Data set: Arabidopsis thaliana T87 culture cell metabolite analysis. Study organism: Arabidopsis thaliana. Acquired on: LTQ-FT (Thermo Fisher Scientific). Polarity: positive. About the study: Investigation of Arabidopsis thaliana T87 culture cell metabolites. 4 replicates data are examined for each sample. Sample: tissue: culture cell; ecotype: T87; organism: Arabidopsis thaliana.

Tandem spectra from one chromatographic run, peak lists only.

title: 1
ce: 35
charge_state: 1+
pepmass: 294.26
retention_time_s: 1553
msms:
  - [249.05, 100]
  - [250.07, 9]
  - [173.06, 2]

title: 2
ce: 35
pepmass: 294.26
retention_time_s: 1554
msms:
  - [249.04, 100]
  - [250.05, 10]
  - [173.06, 2]

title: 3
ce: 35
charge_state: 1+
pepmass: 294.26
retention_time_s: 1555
msms:
  - [249.05, 100]
  - [250.13, 11]
  - [173.15, 2]

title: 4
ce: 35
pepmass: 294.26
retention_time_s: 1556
msms:
  - [249.06, 100]
  - [250.06, 10]
  - [172.99, 2]

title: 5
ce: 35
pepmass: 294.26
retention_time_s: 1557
msms:
  - [249.04, 100]
  - [250.03, 8]
  - [173.07, 2]

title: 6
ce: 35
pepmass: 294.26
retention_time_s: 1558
msms:
  - [249.07, 100]
  - [250.12, 9]
  - [173.12, 2]

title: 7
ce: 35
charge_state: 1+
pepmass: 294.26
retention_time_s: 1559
msms:
  - [249.02, 100]
  - [250.00, 10]
  - [173.01, 2]

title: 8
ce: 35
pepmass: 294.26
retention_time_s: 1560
msms:
  - [249.04, 100]
  - [250.12, 9]
  - [173.03, 2]

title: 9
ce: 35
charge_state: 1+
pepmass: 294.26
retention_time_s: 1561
msms:
  - [249.03, 100]
  - [250.12, 10]
  - [173.11, 3]

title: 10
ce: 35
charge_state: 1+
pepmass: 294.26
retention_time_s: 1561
msms:
  - [249.04, 100]
  - [250.13, 10]
  - [173.00, 2]

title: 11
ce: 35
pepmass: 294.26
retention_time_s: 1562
msms:
  - [249.09, 100]
  - [250.14, 11]
  - [173.03, 3]

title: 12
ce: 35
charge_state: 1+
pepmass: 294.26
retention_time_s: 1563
msms:
  - [249.03, 100]
  - [250.10, 6]
  - [173.05, 3]

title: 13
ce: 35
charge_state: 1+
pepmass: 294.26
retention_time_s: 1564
msms:
  - [249.06, 100]
  - [250.12, 10]
  - [173.08, 2]

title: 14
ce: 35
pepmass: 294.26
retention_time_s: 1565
msms:
  - [249.03, 100]
  - [250.12, 10]
  - [173.04, 2]

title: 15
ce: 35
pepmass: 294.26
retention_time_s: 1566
msms:
  - [249.00, 100]
  - [250.12, 9]
  - [173.07, 3]

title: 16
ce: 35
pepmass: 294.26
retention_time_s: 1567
msms:
  - [249.03, 100]
  - [250.01, 7]
  - [172.99, 3]

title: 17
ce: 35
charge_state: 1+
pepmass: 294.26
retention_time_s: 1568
msms:
  - [249.08, 100]
  - [250.16, 11]
  - [173.14, 2]

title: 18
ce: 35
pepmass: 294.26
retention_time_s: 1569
msms:
  - [249.08, 100]
  - [250.03, 10]
  - [173.13, 2]

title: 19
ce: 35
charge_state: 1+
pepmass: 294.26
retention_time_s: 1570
msms:
  - [249.08, 100]
  - [250.10, 11]
  - [173.05, 3]

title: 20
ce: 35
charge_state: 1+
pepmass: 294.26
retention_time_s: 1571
msms:
  - [249.04, 100]
  - [250.10, 8]
  - [173.03, 2]

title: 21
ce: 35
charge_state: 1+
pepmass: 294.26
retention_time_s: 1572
msms:
  - [249.08, 100]
  - [250.13, 10]
  - [173.05, 2]

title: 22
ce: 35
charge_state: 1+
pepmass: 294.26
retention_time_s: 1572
msms:
  - [249.05, 100]
  - [250.05, 10]
  - [173.10, 2]

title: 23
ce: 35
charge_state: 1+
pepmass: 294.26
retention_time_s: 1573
msms:
  - [249.02, 100]
  - [250.17, 9]
  - [173.03, 3]

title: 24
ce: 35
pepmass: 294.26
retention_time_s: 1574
msms:
  - [249.07, 100]
  - [250.14, 10]
  - [173.03, 2]

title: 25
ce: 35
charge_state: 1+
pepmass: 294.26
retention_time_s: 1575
msms:
  - [249.03, 100]
  - [250.07, 10]
  - [173.04, 4]

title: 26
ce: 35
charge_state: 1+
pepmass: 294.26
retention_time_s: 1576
msms:
  - [249.02, 100]
  - [250.13, 9]
  - [173.00, 2]

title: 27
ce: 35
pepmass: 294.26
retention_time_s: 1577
msms:
  - [249.02, 100]
  - [250.07, 9]
  - [173.05, 2]

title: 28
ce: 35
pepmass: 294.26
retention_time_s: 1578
msms:
  - [249.08, 100]
  - [250.06, 9]
  - [173.07, 2]

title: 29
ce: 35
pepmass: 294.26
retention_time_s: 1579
msms:
  - [249.04, 100]
  - [250.00, 13]
  - [172.99, 3]

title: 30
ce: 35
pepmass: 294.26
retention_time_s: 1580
msms:
  - [249.07, 100]
  - [250.16, 11]
  - [173.13, 3]

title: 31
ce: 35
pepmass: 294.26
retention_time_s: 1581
msms:
  - [249.01, 100]
  - [250.12, 10]
  - [173.00, 2]

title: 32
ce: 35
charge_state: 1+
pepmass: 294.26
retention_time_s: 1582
msms:
  - [249.05, 100]
  - [250.14, 8]
  - [173.01, 2]

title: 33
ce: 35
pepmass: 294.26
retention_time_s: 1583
msms:
  - [249.01, 100]
  - [250.13, 10]
  - [173.10, 2]

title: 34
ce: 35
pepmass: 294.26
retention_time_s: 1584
msms:
  - [249.01, 100]
  - [250.13, 10]
  - [172.97, 2]

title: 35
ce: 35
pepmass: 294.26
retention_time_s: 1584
msms:
  - [249.04, 100]
  - [250.03, 12]
  - [173.14, 3]

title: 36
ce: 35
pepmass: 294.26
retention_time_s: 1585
msms:
  - [248.99, 100]
  - [250.04, 10]
  - [173.04, 2]

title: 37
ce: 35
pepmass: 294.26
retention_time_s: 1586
msms:
  - [249.03, 100]
  - [250.14, 10]
  - [173.07, 2]

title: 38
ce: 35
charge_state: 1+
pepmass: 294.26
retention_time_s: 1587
msms:
  - [249.02, 100]
  - [250.03, 10]
  - [172.96, 2]

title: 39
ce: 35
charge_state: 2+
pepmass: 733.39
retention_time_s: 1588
msms:
  - [674.08, 100]
  - [435.07, 88]
  - [799.48, 61]
  - [664.68, 49]
  - [548.13, 47]
  - [977.35, 47]
  - [665.56, 45]
  - [660.07, 44]
  - [716.17, 38]
  - [918.55, 38]
  - [724.51, 32]
  - [912.52, 31]
  - [801.22, 29]
  - [699.57, 28]
  - [647.06, 27]
  - [1233.56, 26]
  - [687.43, 25]
  - [800.46, 24]

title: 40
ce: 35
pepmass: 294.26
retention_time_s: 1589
msms:
  - [249.07, 100]
  - [250.16, 9]
  - [173.04, 2]

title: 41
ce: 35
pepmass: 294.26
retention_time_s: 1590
msms:
  - [249.08, 100]
  - [250.05, 10]
  - [173.10, 2]

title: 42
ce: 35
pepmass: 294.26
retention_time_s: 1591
msms:
  - [249.09, 100]
  - [250.15, 11]
  - [173.09, 3]

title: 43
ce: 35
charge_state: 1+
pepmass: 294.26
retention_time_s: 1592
msms:
  - [249.01, 100]
  - [249.99, 10]
  - [173.01, 3]

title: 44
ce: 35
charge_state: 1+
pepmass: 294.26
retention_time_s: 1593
msms:
  - [249.10, 100]
  - [250.07, 10]
  - [173.08, 2]

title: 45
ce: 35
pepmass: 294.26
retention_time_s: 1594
msms:
  - [249.09, 100]
  - [250.15, 10]
  - [173.14, 2]

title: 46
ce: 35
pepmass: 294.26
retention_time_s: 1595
msms:
  - [249.07, 100]
  - [250.11, 9]
  - [172.97, 3]

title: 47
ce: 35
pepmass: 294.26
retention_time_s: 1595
msms:
  - [249.06, 100]
  - [250.16, 9]
  - [173.17, 2]

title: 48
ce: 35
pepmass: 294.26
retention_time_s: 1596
msms:
  - [248.99, 100]
  - [250.03, 11]
  - [173.06, 3]

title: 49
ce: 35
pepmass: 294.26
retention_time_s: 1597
msms:
  - [248.99, 100]
  - [250.09, 11]
  - [173.03, 3]

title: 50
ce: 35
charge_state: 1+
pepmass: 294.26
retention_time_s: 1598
msms:
  - [249.03, 100]
  - [250.02, 11]
  - [173.13, 2]

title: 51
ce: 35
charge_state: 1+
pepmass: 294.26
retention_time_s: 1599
msms:
  - [249.05, 100]
  - [250.11, 11]
  - [173.03, 3]

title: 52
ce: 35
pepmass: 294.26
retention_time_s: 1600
msms:
  - [249.07, 100]
  - [250.09, 11]
  - [173.08, 3]

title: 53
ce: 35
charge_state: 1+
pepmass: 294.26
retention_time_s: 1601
msms:
  - [249.07, 100]
  - [250.10, 11]
  - [173.12, 2]

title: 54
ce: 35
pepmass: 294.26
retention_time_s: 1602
msms:
  - [249.08, 100]
  - [250.13, 11]
  - [173.10, 2]

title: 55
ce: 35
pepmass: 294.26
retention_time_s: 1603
msms:
  - [249.04, 100]
  - [250.02, 8]
  - [173.15, 3]

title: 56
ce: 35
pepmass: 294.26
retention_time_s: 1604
msms:
  - [249.02, 100]
  - [249.99, 10]
  - [173.01, 3]

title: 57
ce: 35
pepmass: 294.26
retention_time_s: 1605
msms:
  - [249.07, 100]
  - [250.12, 10]
  - [173.07, 2]

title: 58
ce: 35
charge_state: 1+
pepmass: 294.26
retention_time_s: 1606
msms:
  - [249.02, 100]
  - [250.08, 11]
  - [173.06, 3]

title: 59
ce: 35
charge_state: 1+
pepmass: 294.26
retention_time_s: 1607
msms:
  - [248.99, 100]
  - [250.13, 12]
  - [173.12, 2]

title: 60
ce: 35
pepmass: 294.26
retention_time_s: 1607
msms:
  - [249.09, 100]
  - [250.06, 10]
  - [173.09, 2]
